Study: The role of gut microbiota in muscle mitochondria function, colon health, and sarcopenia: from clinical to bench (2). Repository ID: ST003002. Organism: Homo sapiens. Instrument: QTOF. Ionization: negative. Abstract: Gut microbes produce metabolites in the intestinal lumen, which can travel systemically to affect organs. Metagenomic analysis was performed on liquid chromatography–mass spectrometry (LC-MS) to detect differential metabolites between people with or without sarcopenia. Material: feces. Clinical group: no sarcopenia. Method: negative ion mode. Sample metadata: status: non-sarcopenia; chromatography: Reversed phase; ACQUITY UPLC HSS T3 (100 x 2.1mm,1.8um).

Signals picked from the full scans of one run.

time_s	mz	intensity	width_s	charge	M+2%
51	128.036	1.0e4	5	1	-
51	304.067	1.0e4	12	-	-
51	160.062	3.6e3	3	-	-
51	213.125	3.1e3	3	-	-
51	499.166	2.4e3	2	-	-
51	213.088	2.3e3	2	-	-
51	147.030	2.2e3	3	-	-
51	217.072	2.1e3	2	-	-
51	292.102	2.1e3	4	-	-
51	110.985	1.9e3	5	-	-
51	166.018	1.8e3	5	-	-
51	80.966	1.7e3	4	-	-
51	181.017	1.7e3	2	-	-
51	160.044	1.7e3	3	-	-
51	161.045	1.6e3	3	-	-
51	175.071	1.5e3	2	-	-
51	216.051	1.4e3	5	-	-
52	303.083	4.4e3	3	-	-
52	285.072	2.3e3	3	-	-
52	189.041	2.0e3	3	-	-
52	272.078	1.4e3	5	-	-
52	129.019	1.4e3	3	-	-
52	188.056	1.8e4	9	1	-
52	187.061	2.1e3	5	-	-
52	144.066	1.9e3	9	-	-
53	99.009	2.4e3	4	-	-
53	111.020	1.9e3	6	-	-
53	180.067	1.3e3	7	-	-
53	217.003	2.4e3	3	-	-
53	201.025	1.3e3	3	-	-
54	151.026	1.9e3	6	-	-
54	287.049	4.4e3	4	-	-
55	89.025	4.7e3	6	-	-
59	130.088	3.4e3	4	-	-
59	174.077	1.8e3	7	-	-
60	249.978	1.5e3	13	-	-
61	189.957	1.5e3	10	-	-
65	141.868	2.1e3	6	-	-
65	219.847	2.3e3	3	-	-
66	197.808	1.0e4	2	-	-
66	195.811	9.3e3	2	-	-
66	160.842	6.9e3	2	-	-
66	162.839	6.3e3	2	-	-
66	199.805	4.2e3	2	-	-
66	164.836	2.2e3	2	-	-
67	217.119	1.9e3	3	-	-
67	96.960	9.6e4	4	-	-
67	111.020	5.3e3	2	-	-
67	79.958	5.2e3	8	-	-
67	135.031	4.8e3	2	-	-
67	213.125	4.1e3	3	1	-
67	94.030	3.6e3	3	-	-
67	204.087	3.5e3	2	-	-
67	160.062	3.4e3	2	-	-
67	61.989	2.9e3	4	-	-
67	322.096	2.8e3	2	1	-
67	98.957	2.7e3	7	-	-
67	160.044	2.7e3	2	-	-
67	148.043	2.3e3	3	-	-
67	78.035	1.9e3	2	-	-
67	189.041	1.9e3	2	-	-
67	122.025	1.9e3	2	-	-
67	167.021	1.6e3	2	-	-
67	444.135	1.4e3	2	-	-
67	86.025	1.4e3	2	-	-
68	188.056	6.5e4	2	1	-
68	180.067	1.1e4	3	1	-
68	187.061	1.0e4	2	-	-
68	128.036	5.7e3	3	-	-
68	144.066	5.6e3	3	-	-
68	99.009	3.9e3	3	-	-
68	102.056	2.6e3	3	-	-
68	170.045	1.6e3	3	-	-
68	100.077	1.5e3	2	-	-
68	224.056	1.4e3	4	-	-
68	151.026	2.4e4	3	1	-
68	303.083	5.4e3	3	-	-
68	499.165	1.8e3	3	1	-
68	294.084	1.7e3	6	-	-
68	108.020	1.4e3	3	-	-
69	285.072	2.4e3	4	-	-
69	243.061	1.4e3	3	-	-
69	310.079	1.6e3	7	-	-
70	200.056	2.6e3	6	-	-
70	174.077	5.5e3	3	1	-
71	168.047	2.8e3	3	-	-
71	218.067	1.5e3	6	-	-
71	159.066	8.8e3	3	-	-
71	245.114	2.6e3	6	1	-
72	175.025	6.8e3	3	-	-
72	157.014	2.8e3	3	-	-
72	130.088	7.4e4	3	1	-
72	156.067	2.6e3	3	-	-
73	182.046	1.6e3	3	-	-
74	121.045	5.0e4	3	1	1
74	77.055	9.6e3	4	1	-
74	102.028	3.7e3	4	-	-
75	281.886	2.6e3	4	-	-
75	133.051	8.8e3	4	1	-
75	117.020	6.9e3	4	1	-
